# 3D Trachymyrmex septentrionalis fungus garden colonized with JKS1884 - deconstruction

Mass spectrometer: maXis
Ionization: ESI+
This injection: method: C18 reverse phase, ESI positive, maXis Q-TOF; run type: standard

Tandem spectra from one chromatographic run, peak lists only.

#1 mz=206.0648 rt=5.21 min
98.9869  54 / 111.0455  40 / 116.0052  45 / 121.0191  67 / 146.0569  38 / 150.1038  54 / 152.0224  38 / 153.0169  48
163.0305  45 / 164.0340  38 / 165.1159  53 / 176.1103  48 / 184.1130  100 / 204.0732  47

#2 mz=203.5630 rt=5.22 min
132.9758  35 / 139.0358  49 / 144.0702  45 / 152.0261  59 / 157.9738  36 / 163.0296  48 / 167.0212  43 / 169.0900  38
184.1141  100

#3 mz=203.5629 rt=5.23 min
97.9929  86 / 105.0725  100 / 121.0188  88 / 121.0803  67 / 172.1056  100 / 183.0193  64 / 184.1102  71

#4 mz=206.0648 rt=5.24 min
98.9895  81 / 107.0762  51 / 121.0192  71 / 122.0593  53 / 124.0877  56 / 127.0063  46 / 136.0797  83 / 137.0503  95
140.9743  45 / 161.0973  44 / 161.1312  43 / 165.1159  80 / 184.1133  71 / 185.1193  100

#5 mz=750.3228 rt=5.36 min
129.0537  23 / 143.0015  8 / 165.0911  6 / 219.0461  6 / 254.1372  6 / 291.1197  7 / 336.1188  100 / 337.1247  16
338.1197  7 / 354.1344  6 / 391.9366  6 / 412.0219  8 / 437.1953  48 / 438.1834  9 / 513.9692  7 / 536.9651  8
552.0046  6 / 622.0327  13

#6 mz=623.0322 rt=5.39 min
245.9372  3 / 269.9360  4 / 274.9316  3 / 287.9461  4 / 289.9410  8 / 290.9279  5 / 291.9378  3 / 311.9462  5
329.9588  4 / 331.9529  13 / 333.9474  5 / 351.9596  9 / 352.9433  4 / 353.9543  6 / 373.9645  4 / 393.9684  22
395.9648  4 / 413.9750  15 / 415.9719  14 / 455.9871  21 / 457.9809  7 / 475.9927  23 / 477.9886  41 / 478.9889  4
540.0046  100 / 541.0071  12 / 558.0164  33 / 559.0206  4 / 623.0316  94

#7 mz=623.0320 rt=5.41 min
269.9366  4 / 287.9469  4 / 289.9422  7 / 290.9260  5 / 291.9366  4 / 329.9581  4 / 331.9512  13 / 351.9585  8
353.9550  5 / 373.9626  4 / 393.9684  22 / 395.9670  4 / 413.9755  15 / 415.9707  15 / 455.9857  22 / 457.9829  6
475.9921  23 / 477.9875  42 / 478.9891  4 / 540.0044  100 / 541.0076  11 / 558.0156  34 / 559.0170  4 / 623.0309  98

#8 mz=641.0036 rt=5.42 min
175.0446  7 / 191.9615  8 / 209.0707  7 / 250.9363  7 / 302.9848  7 / 311.9528  9 / 315.0591  7 / 437.1945  12
455.9807  6 / 497.9951  7 / 518.0236  9 / 520.0295  6 / 540.0005  17 / 541.0208  7 / 582.0139  9 / 601.8900  8
602.0187  100 / 603.0190  27 / 622.0404  7 / 637.3934  7 / 641.0049  28

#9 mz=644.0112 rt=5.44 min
112.9953  8 / 131.9977  7 / 183.0201  6 / 229.9125  6 / 251.0576  6 / 307.9802  6 / 313.2036  6 / 331.0083  6
374.9672  7 / 396.9666  6 / 403.2590  6 / 406.8579  6 / 477.9923  8 / 499.9225  6 / 519.9917  10 / 550.9859  7
562.0002  7 / 596.9458  9 / 599.9703  7 / 601.0494  6 / 602.0217  100 / 602.9539  7 / 603.0283  15 / 603.9677  7
604.0189  6 / 606.1949  6 / 619.5779  7 / 619.9534  7 / 640.9997  8 / 641.0554  8 / 644.0103  81

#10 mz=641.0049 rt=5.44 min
163.0378  5 / 166.9294  5 / 316.1960  5 / 320.7003  4 / 343.1388  6 / 347.9995  8 / 357.0002  4 / 381.0627  5
430.0308  4 / 436.0723  4 / 479.9895  5 / 520.1415  5 / 542.0056  4 / 560.1379  5 / 582.0081  5 / 593.2160  5
602.0216  100 / 603.0406  12 / 606.5680  4 / 641.0092  12

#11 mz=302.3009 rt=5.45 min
102.0934  5 / 145.0531  2 / 177.1671  2 / 203.1001  3 / 241.0751  3 / 245.1286  3 / 257.1580  2 / 258.8653  2
268.0989  3 / 284.2469  2 / 284.2957  26 / 285.2983  6 / 286.2914  3 / 302.3042  100

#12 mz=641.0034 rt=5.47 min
162.0390  6 / 229.0923  7 / 255.0218  6 / 279.0551  6 / 341.1538  8 / 343.1349  6 / 518.0036  14 / 531.9390  6
540.0226  7 / 541.0018  9 / 549.1585  9 / 582.0221  9 / 602.0222  100 / 604.0473  9 / 641.0006  14

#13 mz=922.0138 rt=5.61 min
119.0521  5 / 154.0271  7 / 226.1152  6 / 297.1957  5 / 301.0866  6 / 301.1456  25 / 337.2790  7 / 347.2557  6
478.9643  7 / 479.8587  6 / 667.0645  6 / 735.0768  7 / 789.9803  6 / 818.9560  7 / 834.0009  7 / 839.2379  7
864.4108  6 / 922.0136  100

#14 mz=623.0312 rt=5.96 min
269.9367  3 / 274.9307  3 / 287.9480  4 / 289.9426  7 / 290.9275  4 / 291.9382  4 / 309.9502  3 / 311.9477  4
329.9555  5 / 331.9525  11 / 333.9473  4 / 351.9592  10 / 352.9439  4 / 353.9531  5 / 373.9650  4 / 393.9698  24
395.9673  5 / 413.9752  16 / 415.9721  14 / 455.9869  21 / 457.9851  7 / 475.9926  23 / 477.9882  41 / 478.9875  4
540.0052  100 / 541.0079  12 / 558.0162  38 / 559.0182  4 / 623.0317  93

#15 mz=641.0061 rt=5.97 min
120.0819  12 / 161.0219  11 / 286.9301  12 / 336.1189  15 / 415.2309  11 / 474.9904  12 / 517.9938  15 / 602.0290  100
622.0132  11

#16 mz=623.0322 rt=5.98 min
269.9396  4 / 287.9483  5 / 289.9425  7 / 291.9377  4 / 329.9585  5 / 331.9522  11 / 333.9471  4 / 351.9597  9
352.9438  4 / 353.9557  5 / 373.9651  4 / 393.9707  23 / 395.9634  4 / 413.9764  16 / 415.9729  15 / 455.9868  19
457.9835  6 / 475.9935  23 / 477.9890  39 / 478.9883  5 / 540.0059  100 / 541.0079  14 / 558.0175  35 / 559.0201  5
623.0330  97

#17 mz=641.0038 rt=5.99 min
119.0879  10 / 158.1429  10 / 207.1035  8 / 226.0826  12 / 277.0744  8 / 373.9680  11 / 445.7902  9 / 455.3396  8
455.9705  10 / 518.0014  9 / 540.0193  17 / 563.0569  10 / 591.1017  10 / 602.0211  100 / 603.0331  21 / 604.0351  13
641.0120  11

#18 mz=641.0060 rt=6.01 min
281.1417  11 / 324.8251  12 / 376.9536  10 / 417.9108  9 / 475.9904  12 / 602.0274  100 / 603.0179  15 / 641.0143  22

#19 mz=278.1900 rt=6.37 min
119.0838  5 / 121.0354  22 / 133.1100  7 / 149.0242  100 / 150.0355  7 / 154.0916  5 / 160.1116  5 / 178.0755  12
179.0936  7 / 189.0420  5 / 190.0486  5 / 191.0833  8 / 193.0995  5 / 203.0851  5 / 204.0934  7 / 205.1055  8
215.0286  5 / 218.1080  23 / 219.0507  5 / 233.0757  5 / 233.1331  8 / 234.1105  7 / 237.1091  6

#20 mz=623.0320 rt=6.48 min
125.9932  4 / 245.9370  4 / 248.9806  4 / 269.9360  4 / 287.9460  4 / 289.9434  8 / 290.9267  5 / 291.9393  4
329.9601  4 / 331.9543  11 / 333.9502  4 / 349.9646  4 / 351.9597  9 / 353.9561  6 / 373.9645  7 / 393.9692  25
395.9660  5 / 413.9754  14 / 415.9712  16 / 455.9879  24 / 457.9854  7 / 475.9934  24 / 477.9886  40 / 478.9879  5
540.0051  100 / 541.0079  12 / 558.0162  36 / 623.0326  98

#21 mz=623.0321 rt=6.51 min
287.9479  5 / 289.9435  6 / 290.9281  5 / 291.9373  4 / 331.9541  13 / 333.9507  5 / 349.9635  3 / 351.9605  10
353.9563  5 / 373.9646  4 / 391.9748  4 / 393.9703  26 / 395.9675  5 / 413.9762  16 / 415.9723  15 / 455.9857  18
457.9842  6 / 475.9941  25 / 477.9881  39 / 478.9894  6 / 540.0057  100 / 541.0091  12 / 558.0162  34 / 559.0206  5
623.0322  93

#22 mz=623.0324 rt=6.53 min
269.9366  5 / 287.9471  4 / 289.9443  6 / 290.9280  5 / 291.9399  4 / 329.9576  4 / 331.9537  14 / 333.9482  4
351.9613  8 / 353.9553  4 / 373.9625  4 / 391.9760  4 / 393.9696  20 / 395.9655  5 / 413.9766  14 / 415.9713  13
455.9880  18 / 457.9850  8 / 475.9937  23 / 477.9896  41 / 478.9831  4 / 540.0058  100 / 541.0099  11 / 558.0170  37
559.0183  4 / 623.0327  99

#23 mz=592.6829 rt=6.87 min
136.0802  51 / 180.9017  58 / 215.9952  54 / 240.0506  59 / 282.2643  54 / 308.2738  63 / 310.3206  58 / 327.3445  51
340.3889  100 / 342.4062  54 / 344.0612  54

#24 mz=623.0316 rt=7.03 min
245.9391  3 / 269.9358  4 / 287.9467  6 / 289.9438  7 / 290.9264  5 / 291.9366  5 / 309.9530  4 / 311.9459  5
329.9593  5 / 331.9529  15 / 333.9486  4 / 349.9620  4 / 351.9591  12 / 352.9428  4 / 353.9549  5 / 373.9658  4
391.9765  3 / 393.9700  25 / 395.9687  5 / 413.9758  16 / 415.9722  16 / 455.9868  22 / 457.9815  9 / 475.9941  26
477.9889  40 / 478.9862  5 / 540.0043  100 / 541.0064  11 / 558.0161  37 / 559.0195  4 / 623.0315  88

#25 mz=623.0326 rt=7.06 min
125.9915  4 / 245.9358  4 / 269.9383  4 / 287.9466  5 / 289.9425  8 / 290.9286  4 / 291.9404  4 / 311.9453  3
329.9581  3 / 331.9533  12 / 351.9588  10 / 352.9438  3 / 353.9575  5 / 373.9643  5 / 391.9734  4 / 393.9696  25
395.9696  4 / 413.9773  16 / 415.9703  15 / 455.9862  19 / 457.9825  7 / 475.9922  24 / 477.9885  42 / 478.9866  6
540.0051  100 / 541.0069  11 / 558.0170  35 / 623.0308  91

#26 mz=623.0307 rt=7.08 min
125.9922  5 / 269.9355  4 / 274.9319  4 / 287.9463  5 / 289.9429  6 / 290.9252  5 / 291.9390  4 / 309.9520  3
311.9486  4 / 329.9568  4 / 331.9536  13 / 333.9487  4 / 349.9634  4 / 351.9572  9 / 352.9429  4 / 353.9552  5
373.9616  4 / 393.9701  24 / 395.9659  4 / 413.9767  15 / 415.9709  14 / 455.9869  22 / 457.9810  7 / 475.9929  23
477.9886  39 / 478.9876  5 / 540.0054  100 / 541.0056  12 / 558.0162  32 / 559.0218  4 / 623.0320  91

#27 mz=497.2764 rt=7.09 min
186.9951  8 / 187.1519  7 / 235.0489  8 / 240.2828  6 / 254.9812  6 / 309.1269  7 / 441.2228  23 / 442.2067  8
477.0380  7 / 497.2793  100

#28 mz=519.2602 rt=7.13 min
147.1190  7 / 158.9706  6 / 240.9154  5 / 251.0548  8 / 252.0428  6 / 272.9988  5 / 286.9598  5 / 307.1028  11
331.2117  6 / 363.1777  11 / 364.1687  8 / 461.3960  6 / 502.3291  7 / 519.2635  100

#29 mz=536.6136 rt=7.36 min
133.0834  4 / 202.1037  3 / 222.1033  5 / 268.9688  4 / 282.2754  10 / 282.3147  4 / 283.2957  6 / 290.9905  4
299.3081  7 / 340.1503  4 / 371.1712  3 / 389.8240  4 / 536.6094  100

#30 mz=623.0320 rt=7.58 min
125.9918  4 / 204.9737  4 / 269.9354  5 / 287.9470  5 / 289.9427  9 / 290.9267  5 / 291.9400  5 / 311.9468  4
329.9563  5 / 331.9524  13 / 333.9484  4 / 351.9591  9 / 352.9438  4 / 353.9563  5 / 373.9655  5 / 393.9689  27
395.9661  5 / 413.9752  15 / 415.9724  14 / 455.9863  21 / 457.9815  9 / 475.9929  24 / 477.9880  40 / 478.9885  5
540.0054  100 / 541.0080  13 / 558.0159  36 / 559.0146  4 / 623.0308  94

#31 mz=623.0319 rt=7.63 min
125.9931  5 / 245.9362  4 / 269.9345  4 / 287.9478  6 / 289.9429  7 / 290.9264  4 / 291.9385  5 / 309.9515  4
311.9489  5 / 329.9574  4 / 331.9532  13 / 333.9463  4 / 351.9589  8 / 352.9416  4 / 353.9581  4 / 373.9654  4
393.9696  24 / 395.9665  4 / 413.9744  16 / 415.9733  14 / 455.9867  19 / 457.9832  7 / 475.9922  24 / 477.9876  43
540.0056  100 / 541.0082  11 / 558.0148  37 / 559.0206  4 / 623.0321  98

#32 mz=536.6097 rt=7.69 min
119.0903  2 / 164.9292  2 / 202.1091  2 / 223.0628  2 / 225.0417  11 / 225.0860  2 / 227.0249  2 / 236.2641  1
256.2601  3 / 281.2961  3 / 282.2769  16 / 283.2756  8 / 284.2935  3 / 284.3278  4 / 285.0071  5 / 285.3316  2
286.0070  4 / 299.0562  6 / 300.0728  3 / 301.0635  2 / 302.2924  2 / 304.0209  2 / 307.1075  2 / 309.2904  1
311.2609  2 / 311.2942  7 / 355.0714  9 / 357.0706  2 / 364.1706  2 / 371.0479  2 / 411.2783  2 / 448.7522  2
482.2398  2 / 497.2802  1 / 534.4509  2 / 536.6114  100

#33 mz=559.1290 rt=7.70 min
172.1102  3 / 223.0654  4 / 224.0610  6 / 225.0577  6 / 226.0446  3 / 227.0367  5 / 270.9798  3 / 283.2666  4
286.0114  4 / 287.0154  4 / 299.0639  3 / 300.0537  3 / 301.0608  4 / 301.2188  9 / 302.0685  5 / 302.2174  3
305.1380  3 / 357.0785  17 / 358.0640  5 / 368.3369  3 / 376.0692  3 / 394.2761  3 / 451.0407  4 / 503.3834  3
559.1331  100

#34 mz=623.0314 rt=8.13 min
125.9924  4 / 245.9362  5 / 247.9334  3 / 269.9382  4 / 274.9316  3 / 287.9441  4 / 289.9431  7 / 290.9267  4
291.9388  5 / 311.9470  4 / 329.9565  4 / 331.9538  12 / 333.9478  5 / 351.9599  10 / 352.9425  4 / 353.9531  6
371.9651  4 / 373.9643  5 / 393.9696  24 / 395.9665  4 / 413.9761  15 / 415.9726  16 / 455.9868  18 / 457.9821  7
475.9918  26 / 477.9886  43 / 478.9870  6 / 540.0071  100 / 541.0099  11 / 558.0178  36 / 559.0170  4 / 620.7075  6
623.0324  97

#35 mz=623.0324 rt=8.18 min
125.9931  4 / 269.9375  5 / 287.9486  5 / 289.9419  7 / 290.9261  5 / 291.9380  5 / 311.9466  4 / 329.9571  6
331.9538  16 / 333.9468  4 / 351.9576  10 / 352.9436  4 / 353.9553  5 / 373.9652  4 / 393.9692  26 / 395.9651  5
413.9756  17 / 415.9712  16 / 455.9861  21 / 457.9829  6 / 475.9927  26 / 477.9890  44 / 478.9862  6 / 540.0048  100
541.0084  13 / 558.0158  36 / 559.0173  5 / 620.7087  6 / 623.0319  100

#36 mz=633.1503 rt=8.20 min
148.0226  2 / 149.0408  2 / 167.0578  4 / 168.0535  2 / 184.8918  4 / 196.0580  2 / 209.0328  3 / 223.0637  10
225.0403  6 / 225.0623  8 / 226.0486  3 / 266.9946  2 / 268.9959  2 / 285.0045  4 / 286.0070  4 / 287.0076  6
296.3067  2 / 299.0623  8 / 300.0668  3 / 301.0546  7 / 302.0813  2 / 303.0215  2 / 326.3714  3 / 348.2825  2
355.0715  4 / 356.0695  2 / 357.0685  11 / 358.0572  3 / 359.0274  2 / 362.0215  4 / 375.0649  2 / 389.9930  2
445.7997  2 / 535.3603  3 / 631.4612  4 / 633.1507  100

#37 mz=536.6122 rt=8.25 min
159.1600  1 / 182.8909  1 / 184.8869  1 / 198.2003  1 / 208.1963  1 / 221.0451  1 / 225.0254  1 / 228.2716  1
254.2501  1 / 256.2650  6 / 274.2762  2 / 281.2912  3 / 282.2784  16 / 283.2623  2 / 283.2807  3 / 284.2932  4
284.3301  3 / 299.3125  2 / 300.3033  2 / 302.2979  1 / 302.3248  1 / 311.2950  4 / 459.2213  1 / 497.3184  1
536.6098  100

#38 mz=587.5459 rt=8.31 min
140.0703  7 / 177.1472  7 / 184.8968  7 / 222.8834  8 / 244.0983  5 / 244.8314  6 / 256.2675  6 / 276.9747  7
351.1356  5 / 371.9578  6 / 455.9966  7 / 558.0173  25 / 559.0245  9 / 587.5489  100

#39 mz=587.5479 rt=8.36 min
107.9729  6 / 109.1029  5 / 113.0975  5 / 125.1321  5 / 216.9235  6 / 251.1204  5 / 263.2331  5 / 283.1409  5
284.3348  7 / 284.8102  6 / 300.2852  5 / 311.2932  8 / 346.7910  5 / 351.9494  6 / 362.1212  6 / 476.0015  8
541.4159  5 / 558.0118  21 / 586.0140  5 / 587.5452  100

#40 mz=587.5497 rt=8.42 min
109.0914  6 / 178.9977  4 / 184.8881  4 / 217.0713  5 / 268.9824  5 / 284.2900  5 / 284.8991  5 / 285.9521  6
311.2923  8 / 342.7652  5 / 343.1540  5 / 346.3294  5 / 429.4628  5 / 455.9757  6 / 476.0072  5 / 530.4417  4
544.4690  5 / 558.0211  15 / 586.0396  6 / 587.5478  100
